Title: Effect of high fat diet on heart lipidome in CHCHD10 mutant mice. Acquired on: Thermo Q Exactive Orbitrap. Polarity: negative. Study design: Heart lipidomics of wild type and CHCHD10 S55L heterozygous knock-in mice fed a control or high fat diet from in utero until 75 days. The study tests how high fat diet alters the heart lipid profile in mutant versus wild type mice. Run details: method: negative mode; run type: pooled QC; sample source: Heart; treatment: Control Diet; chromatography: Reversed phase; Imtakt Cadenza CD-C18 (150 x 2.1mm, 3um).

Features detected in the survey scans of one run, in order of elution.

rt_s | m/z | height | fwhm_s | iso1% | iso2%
370 | 1093.6186 | 1.2e5 | 7 | - | -
371 | 670.2879 | 6.2e5 | 8 | 19 | -
371 | 654.3081 | 4.9e5 | 10 | 53 | -
371 | 584.3196 | 2.9e5 | 5 | - | -
371 | 1171.6359 | 2.8e5 | 7 | - | -
371 | 660.2882 | 2.4e5 | 9 | - | -
371 | 738.2736 | 1.2e5 | 7 | - | -
371 | 1548.9863 | 1.0e5 | 4 | - | -
372 | 681.4092 | 5.2e5 | 8 | - | -
372 | 676.3042 | 5.2e5 | 11 | 50 | -
372 | 1119.6257 | 3.2e5 | 6 | 75 | -
372 | 540.6598 | 1.9e5 | 7 | - | -
372 | 584.3577 | 1.1e5 | 7 | - | -
372 | 600.2864 | 8.1e4 | 5 | - | -
373 | 1087.6322 | 3.0e5 | 7 | - | -
373 | 229.0346 | 9.3e4 | 15 | - | -
374 | 225.0399 | 2.1e5 | 9 | - | -
374 | 685.2529 | 1.6e5 | 7 | - | -
374 | 692.2789 | 1.5e5 | 5 | - | -
375 | 694.9930 | 1.7e5 | 16 | - | -
375 | 325.2742 | 1.6e5 | 9 | - | -
375 | 1068.7211 | 6.8e5 | 7 | 67 | 22
375 | 1085.7103 | 1.4e5 | 4 | 39 | -
376 | 269.2118 | 4.5e5 | 8 | 23 | -
376 | 1466.9664 | 1.2e5 | 5 | - | -
376 | 1137.7103 | 1.1e5 | 4 | - | -
377 | 1101.7806 | 4.8e5 | 5 | 52 | 22
377 | 691.9992 | 1.9e5 | 39 | - | -
377 | 553.3245 | 1.4e5 | 3 | - | -
377 | 463.2826 | 1.4e5 | 6 | - | -
377 | 497.2881 | 9.2e4 | 6 | - | -
378 | 590.3797 | 8.4e5 | 7 | 26 | -
378 | 513.3679 | 7.7e5 | 7 | 46 | 14
378 | 563.3608 | 6.5e5 | 7 | 29 | 32
378 | 593.3031 | 3.6e5 | 18 | - | -
378 | 696.3034 | 2.0e5 | 6 | - | -
378 | 714.4687 | 1.5e5 | 4 | - | -
378 | 721.3195 | 1.2e5 | 4 | - | -
378 | 1169.7655 | 1.1e5 | 7 | - | -
378 | 592.3614 | 9.5e5 | 7 | 36 | -
378 | 506.3241 | 7.8e5 | 9 | - | -
378 | 1094.7364 | 7.0e5 | 6 | 55 | 21
378 | 625.3608 | 3.9e5 | 7 | - | -
378 | 709.3642 | 2.5e5 | 7 | - | -
378 | 702.3202 | 2.1e5 | 11 | - | -
378 | 521.2813 | 1.8e5 | 5 | - | -
378 | 657.3511 | 1.8e5 | 7 | - | -
378 | 687.3670 | 1.8e5 | 7 | - | -
378 | 1162.7235 | 1.7e5 | 6 | - | -
378 | 566.2999 | 1.4e5 | 5 | - | -
378 | 658.3663 | 1.4e5 | 4 | - | -
378 | 606.3407 | 1.3e5 | 6 | - | -
378 | 714.2762 | 1.1e5 | 6 | - | -
379 | 583.3355 | 8.2e5 | 9 | - | -
379 | 556.3175 | 6.1e5 | 8 | - | -
379 | 1087.6923 | 4.0e5 | 6 | 74 | 13
379 | 1006.6845 | 3.4e5 | 5 | 62 | -
379 | 618.3170 | 3.1e5 | 8 | - | -
379 | 650.3069 | 3.0e5 | 5 | - | -
379 | 703.3482 | 1.9e5 | 6 | - | -
379 | 680.3233 | 1.7e5 | 7 | 37 | -
379 | 1111.7270 | 1.0e5 | 3 | - | -
380 | 484.3308 | 2.6e5 | 7 | - | -
380 | 610.3354 | 1.8e5 | 6 | - | -
380 | 594.3059 | 1.2e5 | 7 | - | -
380 | 599.3193 | 9.2e5 | 10 | 30 | 5
380 | 635.3366 | 3.8e5 | 10 | 31 | -
380 | 548.3008 | 2.7e5 | 10 | - | -
380 | 999.6410 | 2.5e5 | 6 | - | -
380 | 558.3147 | 2.0e5 | 7 | - | -
380 | 707.4250 | 1.7e5 | 3 | - | -
380 | 651.3239 | 1.4e5 | 9 | - | -
380 | 640.3687 | 1.2e5 | 4 | - | -
380 | 764.2906 | 1.1e5 | 8 | - | -
380 | 281.2478 | 1.1e5 | 8 | - | -
381 | 980.6692 | 7.2e5 | 5 | 57 | 17
381 | 584.3387 | 2.0e5 | 9 | - | -
381 | 1048.6556 | 1.9e5 | 6 | 48 | -
382 | 973.6256 | 1.0e6 | 6 | 56 | 20
382 | 227.0558 | 1.1e5 | 4 | - | -
382 | 1041.6122 | 2.6e5 | 5 | 57 | -
382 | 639.3628 | 1.9e5 | 6 | - | -
382 | 1058.5999 | 1.0e5 | 2 | - | -
382 | 532.2981 | 9.9e4 | 2 | - | -
382 | 645.2877 | 9.4e4 | 7 | - | -
382 | 995.5331 | 9.1e4 | 4 | - | -
383 | 552.2028 | 4.5e5 | 6 | 35 | -
383 | 536.2379 | 3.1e5 | 6 | - | -
383 | 457.2778 | 1.3e5 | 18 | - | -
383 | 589.2560 | 1.2e5 | 9 | - | -
383 | 536.2557 | 9.9e4 | 6 | - | -
383 | 535.2001 | 9.6e4 | 4 | - | -
383 | 473.2813 | 8.9e4 | 5 | - | -
383 | 927.5449 | 5.0e5 | 6 | 55 | -
383 | 593.2058 | 2.0e5 | 4 | - | -
383 | 255.2317 | 1.8e5 | 4 | - | -
383 | 604.2263 | 1.3e5 | 6 | - | -
383 | 665.3591 | 1.2e5 | 6 | - | -
383 | 656.2398 | 1.2e5 | 2 | - | -
383 | 346.0552 | 1.0e5 | 9 | - | -
